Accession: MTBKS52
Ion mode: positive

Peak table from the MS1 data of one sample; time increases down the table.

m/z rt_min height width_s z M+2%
788.754 17.75 4.3e1 4 - -
1278.754 17.75 3.2e1 4 - -
449.378 17.75 2.9e1 5 - -
583.584 17.76 9.3e1 4 - -
558.500 17.76 6.4e1 4 - -
739.722 17.76 3.4e1 4 - -
670.631 17.77 9.5e1 11 - -
575.530 17.77 9.2e1 5 - -
510.506 17.77 8.5e1 9 - -
559.493 17.77 6.1e1 6 - -
724.690 17.77 7.3e1 4 - -
532.489 17.77 6.9e1 9 - -
518.481 17.77 5.6e1 6 - -
479.440 17.77 3.3e1 4 - -
146.987 17.78 9.3e1 6 - -
242.891 17.82 1.0e2 5 - -
107.963 17.82 8.6e1 2 - -
104.506 17.82 5.6e1 2 - -
121.965 17.83 9.7e1 3 - -
272.900 17.83 5.9e1 5 - -
179.000 17.83 4.8e1 3 - -
167.991 17.83 2.2e1 2 - -
420.801 17.84 7.1e1 4 - -
159.971 17.86 6.9e1 5 - -
229.875 17.86 1.8e1 4 - -
110.522 17.87 5.2e1 14 - -
114.971 17.88 6.6e1 5 - -
139.960 17.88 4.8e1 3 - -
272.892 17.88 3.2e1 4 - -
441.777 17.88 1.2e1 5 - -
174.965 17.89 9.8e1 3 - -
176.974 17.89 3.5e1 5 - -
308.880 17.89 2.5e1 5 - -
169.985 17.91 8.3e1 9 - -
285.895 17.91 2.3e1 5 - -
292.870 17.91 1.2e1 4 - -
112.960 17.92 6.8e1 17 - -
304.898 17.92 5.1e1 8 - -
180.991 17.92 2.3e1 3 - -
404.794 17.92 2.0e1 3 - -
